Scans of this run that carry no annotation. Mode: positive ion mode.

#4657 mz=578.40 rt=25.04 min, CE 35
strong (>30%): 578.18

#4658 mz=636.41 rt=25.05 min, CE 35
strong (>30%): 576.09 636.11
medium (5-30%): 577.19
weak (<5%): 546.91 618.10

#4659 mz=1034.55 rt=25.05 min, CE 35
strong (>30%): 1034.30
medium (5-30%): 416.10 1016.34 1017.42
weak (<5%): 398.08 578.22 710.24 740.10 872.25 902.31 903.33

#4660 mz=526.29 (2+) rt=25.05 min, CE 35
strong (>30%): 578.07
medium (5-30%): 294.70 416.07 435.94 455.78 456.54
weak (<5%): 324.66 355.03 369.93 434.80 450.66 451.26 486.40 516.86 560.17 579.10 618.32

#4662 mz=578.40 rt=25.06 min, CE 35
strong (>30%): 578.14

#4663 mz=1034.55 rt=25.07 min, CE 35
strong (>30%): 1034.29
medium (5-30%): 416.10 1017.35
weak (<5%): 398.07 578.16 740.34 872.22 902.36 903.40 1016.29

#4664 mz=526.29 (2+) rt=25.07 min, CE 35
strong (>30%): 578.15
medium (5-30%): 294.73 416.08 435.86 456.44 579.23
weak (<5%): 324.58 354.90 370.00 451.04 455.63 486.47 516.96 560.06 618.67

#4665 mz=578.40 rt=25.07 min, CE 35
strong (>30%): 561.29 562.29
medium (5-30%): 254.91 380.99 417.15 498.52 569.00
weak (<5%): 273.91

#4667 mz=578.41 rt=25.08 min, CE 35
strong (>30%): 578.15

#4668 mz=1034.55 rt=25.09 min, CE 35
strong (>30%): 1034.28
medium (5-30%): 416.09 1016.25 1017.28
weak (<5%): 398.13 578.12 579.13 872.30 902.17 903.33

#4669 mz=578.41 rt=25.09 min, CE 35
strong (>30%): 561.13 562.29
medium (5-30%): 273.98 290.15 331.72 415.76 535.90
weak (<5%): 436.17

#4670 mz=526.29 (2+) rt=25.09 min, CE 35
strong (>30%): 578.10
medium (5-30%): 294.72 416.09 436.00 456.35 516.84
weak (<5%): 324.78 355.12 369.73 435.17 450.83 455.13 486.49 579.19 618.56

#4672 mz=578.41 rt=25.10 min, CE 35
strong (>30%): 578.18
weak (<5%): 561.33

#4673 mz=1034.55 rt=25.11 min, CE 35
strong (>30%): 1034.27
medium (5-30%): 416.12 1017.30
weak (<5%): 398.13 578.18 872.22 902.25 903.34 1016.33

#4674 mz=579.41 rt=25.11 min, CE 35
strong (>30%): 579.13

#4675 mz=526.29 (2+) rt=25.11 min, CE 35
strong (>30%): 456.37 578.13 579.21
medium (5-30%): 294.65 324.63 416.07 417.15 436.17 451.19 457.55 517.16
weak (<5%): 295.85 325.76 369.81 370.60 455.54 486.12 486.84 517.76 560.13 561.09 618.33 619.59 710.21

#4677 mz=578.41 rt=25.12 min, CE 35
strong (>30%): 578.16

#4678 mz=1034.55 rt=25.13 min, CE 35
strong (>30%): 1034.24
medium (5-30%): 416.10 1016.34 1017.43
weak (<5%): 398.04 578.10 872.30 902.23 903.33

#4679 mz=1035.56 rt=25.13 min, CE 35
strong (>30%): 1035.30
medium (5-30%): 1017.39 1018.27
weak (<5%): 416.07 417.05 578.16 579.19 873.35 903.26 904.30

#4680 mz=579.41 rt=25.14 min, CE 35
strong (>30%): 579.17

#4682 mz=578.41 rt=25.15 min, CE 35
strong (>30%): 578.11
weak (<5%): 561.23

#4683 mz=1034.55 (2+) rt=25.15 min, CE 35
strong (>30%): 1034.27
medium (5-30%): 1016.31 1017.36
weak (<5%): 398.08 416.08 578.17 872.32 902.26 903.28

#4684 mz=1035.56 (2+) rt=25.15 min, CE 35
strong (>30%): 1035.35
medium (5-30%): 1018.41
weak (<5%): 398.12 399.11 416.12 417.08 578.20 579.12 902.55 903.36 904.29 1016.64 1017.39

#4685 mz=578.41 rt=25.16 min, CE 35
strong (>30%): 562.17
medium (5-30%): 417.25 434.91 556.76 560.16 561.22
weak (<5%): 172.93 436.06

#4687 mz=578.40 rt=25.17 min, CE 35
strong (>30%): 578.17

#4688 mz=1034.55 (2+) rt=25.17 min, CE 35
strong (>30%): 1034.30
medium (5-30%): 416.17 1017.32
weak (<5%): 398.14 417.10 578.12 872.23 902.24 903.37 1016.31

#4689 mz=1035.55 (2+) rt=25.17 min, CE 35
strong (>30%): 1035.32
medium (5-30%): 1017.27 1018.36
weak (<5%): 398.15 416.07 417.20 578.19 579.16 741.14 873.36 902.27 903.30 1016.53

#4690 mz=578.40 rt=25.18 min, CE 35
strong (>30%): 560.27 561.38 562.19
medium (5-30%): 273.18 417.02 500.59
weak (<5%): 255.41 256.05 435.03 436.26 436.90

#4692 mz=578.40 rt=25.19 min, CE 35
strong (>30%): 578.23

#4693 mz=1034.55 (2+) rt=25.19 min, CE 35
strong (>30%): 1034.25
medium (5-30%): 416.14 1017.38
weak (<5%): 398.07 578.15 872.20 902.29 903.33 1016.37

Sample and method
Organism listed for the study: Solanum lycopersicum
MS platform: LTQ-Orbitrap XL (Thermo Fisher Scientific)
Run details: dev stage: stage 1 fruit; organism: Solanum lycopersicum; cultivar: Micro-Tom; tissue: fruit; ecotype: Micro-Tom
Dataset: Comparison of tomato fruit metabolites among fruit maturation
